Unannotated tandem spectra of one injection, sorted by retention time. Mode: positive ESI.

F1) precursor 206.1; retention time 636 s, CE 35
72.0 : 24
73.9 : 419
102.0 : 254
116.1 : 31
118.1 : 27
120.0 : 318
144.1 : 354
145.1 : 703
159.5 : 76
160.2 : 500
161.2 : 24
162.2 : 44
164.9 : 49
177.0 : 25
178.0 : 35
182.9 : 34
188.0 : 112
189.0 : 999

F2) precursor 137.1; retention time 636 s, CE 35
81.1 : 30
90.0 : 999
91.1 : 29
95.1 : 45
109.0 : 24
119.0 : 71
120.0 : 67

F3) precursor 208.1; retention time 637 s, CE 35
72.0 : 35
74.0 : 556
75.1 : 24
91.1 : 21
102.0 : 332
118.0 : 46
120.1 : 440
121.2 : 31
145.1 : 301
146.1 : 999
147.1 : 58
151.2 : 24
161.1 : 229
162.1 : 806
163.1 : 129
190.1 : 518
191.1 : 930
192.2 : 74

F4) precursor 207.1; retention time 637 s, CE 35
72.0 : 31
74.0 : 405
84.0 : 20
102.1 : 253
118.1 : 46
120.1 : 356
145.1 : 650
146.1 : 332
161.0 : 602
162.1 : 490
163.2 : 28
189.2 : 65
190.1 : 999

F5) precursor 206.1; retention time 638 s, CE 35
72.0 : 24
74.1 : 440
102.0 : 244
116.1 : 22
118.2 : 32
120.0 : 323
144.1 : 347
145.1 : 695
160.0 : 576
161.1 : 23
162.1 : 41
165.0 : 46
176.0 : 26
178.2 : 64
188.2 : 125
189.1 : 999

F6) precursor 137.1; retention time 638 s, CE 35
81.1 : 34
90.0 : 999
91.1 : 27
95.0 : 44
109.0 : 24
118.9 : 80
120.0 : 60

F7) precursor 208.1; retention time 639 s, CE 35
72.0 : 35
74.0 : 557
75.1 : 29
91.0 : 21
102.0 : 311
103.1 : 24
118.1 : 49
120.0 : 456
121.0 : 32
145.1 : 257
146.1 : 999
147.1 : 42
161.0 : 225
162.1 : 870
163.2 : 113
190.1 : 465
191.1 : 933
192.2 : 52

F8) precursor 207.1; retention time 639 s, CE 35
72.0 : 32
74.0 : 433
90.0 : 24
102.1 : 280
118.1 : 36
120.1 : 365
145.1 : 643
146.0 : 347
161.0 : 565
162.1 : 401
189.4 : 93
190.1 : 999

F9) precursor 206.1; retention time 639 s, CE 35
72.0 : 21
74.0 : 366
102.0 : 258
116.1 : 27
118.0 : 44
120.0 : 286
144.0 : 348
145.0 : 656
159.3 : 71
160.0 : 417
161.1 : 25
162.1 : 33
164.9 : 44
176.0 : 23
178.1 : 65
183.0 : 24
188.1 : 100
189.1 : 999

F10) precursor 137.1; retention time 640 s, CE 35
81.0 : 42
90.0 : 999
91.1 : 28
95.1 : 51
109.0 : 27
119.0 : 94
120.0 : 69

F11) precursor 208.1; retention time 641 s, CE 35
72.0 : 31
74.1 : 576
75.0 : 22
102.1 : 376
118.1 : 51
120.0 : 444
121.0 : 20
145.1 : 276
146.2 : 995
147.2 : 54
161.0 : 293
162.0 : 968
163.1 : 110
167.0 : 21
190.1 : 415
191.1 : 999
192.2 : 46

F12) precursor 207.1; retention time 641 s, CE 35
71.9 : 23
74.1 : 417
102.0 : 247
118.2 : 37
120.0 : 336
145.0 : 702
146.1 : 323
161.0 : 486
162.0 : 458
165.3 : 21
190.1 : 999

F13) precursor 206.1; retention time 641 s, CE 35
72.1 : 23
74.1 : 416
102.1 : 241
116.1 : 28
118.0 : 43
120.1 : 314
144.0 : 296
145.2 : 642
160.0 : 507
161.2 : 32
162.2 : 45
164.9 : 75
176.1 : 29
177.1 : 36
178.1 : 53
183.1 : 27
188.1 : 130
189.1 : 999

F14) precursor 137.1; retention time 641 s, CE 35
81.0 : 38
90.1 : 999
91.1 : 23
95.1 : 45
109.1 : 24
118.9 : 79
120.1 : 72

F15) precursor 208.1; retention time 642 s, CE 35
72.0 : 45
74.0 : 623
75.0 : 29
102.0 : 382
118.1 : 38
120.0 : 456
121.1 : 20
145.0 : 278
146.1 : 999
147.1 : 65
161.0 : 210
162.1 : 889
163.1 : 116
189.1 : 29
190.1 : 476
191.1 : 876
192.1 : 30

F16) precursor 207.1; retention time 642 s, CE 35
72.0 : 27
74.1 : 479
102.0 : 286
118.1 : 49
120.0 : 369
145.1 : 788
146.1 : 357
160.9 : 535
162.1 : 472
163.1 : 23
165.2 : 22
189.3 : 86
190.2 : 999

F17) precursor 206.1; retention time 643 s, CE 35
74.0 : 463
102.0 : 269
116.1 : 30
118.1 : 56
120.1 : 354
144.1 : 350
145.1 : 735
159.4 : 80
160.1 : 433
161.2 : 34
162.1 : 37
164.9 : 63
175.9 : 36
178.0 : 52
183.0 : 28
188.2 : 139
189.1 : 999

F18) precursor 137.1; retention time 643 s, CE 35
81.1 : 34
90.0 : 999
91.0 : 30
95.0 : 44
109.1 : 26
119.0 : 76
120.1 : 65

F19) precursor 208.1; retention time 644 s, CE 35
72.0 : 51
74.0 : 610
75.1 : 29
102.0 : 345
103.1 : 26
118.1 : 52
120.1 : 489
121.1 : 48
145.1 : 357
146.0 : 958
147.1 : 58
161.1 : 259
162.1 : 999
163.1 : 140
166.8 : 27
190.1 : 561
191.1 : 999
192.2 : 61

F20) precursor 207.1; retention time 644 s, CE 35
72.0 : 24
74.0 : 438
102.0 : 278
118.1 : 38
120.0 : 362
145.1 : 685
146.1 : 314
151.1 : 24
161.0 : 481
162.2 : 506
189.2 : 49
190.1 : 999

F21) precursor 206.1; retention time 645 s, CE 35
72.0 : 31
74.0 : 410
102.1 : 258
116.1 : 26
118.1 : 31
120.1 : 316
144.2 : 351
145.1 : 609
160.0 : 460
161.1 : 21
162.1 : 38
165.0 : 41
177.0 : 39
178.0 : 48
183.1 : 32
188.0 : 131
189.1 : 999

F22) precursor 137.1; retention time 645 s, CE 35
81.0 : 33
90.0 : 999
91.0 : 33
95.0 : 52
109.0 : 24
119.0 : 73
120.0 : 65

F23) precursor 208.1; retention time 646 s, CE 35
72.1 : 49
74.0 : 611
84.0 : 26
102.0 : 322
118.0 : 40
120.1 : 420
121.1 : 49
145.1 : 270
146.1 : 880
147.2 : 41
160.4 : 31
161.1 : 165
162.1 : 999
163.2 : 92
190.1 : 507
191.0 : 894
192.1 : 76
193.1 : 25

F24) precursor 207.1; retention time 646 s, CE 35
71.9 : 27
74.0 : 486
102.1 : 244
118.2 : 54
120.1 : 319
145.1 : 654
146.1 : 308
160.9 : 551
162.0 : 584
163.1 : 23
165.2 : 23
189.1 : 53
190.1 : 999

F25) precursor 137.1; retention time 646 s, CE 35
81.1 : 30
90.0 : 999
91.0 : 32
95.0 : 48
109.1 : 23
118.9 : 54
120.0 : 64

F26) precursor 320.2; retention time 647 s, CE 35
107.0 : 880
108.1 : 56
208.3 : 72
229.2 : 89
230.2 : 103
257.2 : 169
264.3 : 68
274.3 : 299
275.2 : 999
279.2 : 100
284.1 : 101
290.4 : 64
291.4 : 72
301.2 : 134
302.1 : 365
303.2 : 295
305.2 : 61
320.4 : 84

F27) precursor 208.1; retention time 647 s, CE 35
72.0 : 37
74.0 : 530
75.1 : 34
102.1 : 343
118.1 : 44
120.0 : 416
121.2 : 27
145.1 : 283
146.1 : 854
147.2 : 49
161.0 : 193
162.1 : 999
163.2 : 134
167.3 : 25
190.2 : 401
191.2 : 754
192.2 : 35
193.1 : 27

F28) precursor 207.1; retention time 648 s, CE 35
72.0 : 21
74.1 : 413
102.1 : 248
118.1 : 32
120.0 : 353
145.1 : 712
146.1 : 354
161.0 : 488
162.1 : 745
165.3 : 26
177.9 : 23
189.0 : 53
190.1 : 999

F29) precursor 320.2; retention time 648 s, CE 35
107.1 : 999
250.4 : 52
257.1 : 104
262.2 : 59
273.1 : 116
274.4 : 551
275.1 : 735
276.1 : 78
277.2 : 109
278.3 : 73
284.2 : 65
291.0 : 101
292.1 : 90
302.1 : 523
303.1 : 199
305.0 : 54
311.0 : 62
320.2 : 75

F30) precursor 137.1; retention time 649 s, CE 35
81.1 : 37
90.0 : 999
91.1 : 25
95.0 : 49
109.0 : 23
118.9 : 70
120.0 : 68

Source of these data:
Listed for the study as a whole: Medicago truncatula, blank sample
MS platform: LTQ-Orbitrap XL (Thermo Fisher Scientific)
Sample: cultivar: Jemalong A17; organism: Medicago truncatula; treatment: 13C-labeled; tissue: shoot
Data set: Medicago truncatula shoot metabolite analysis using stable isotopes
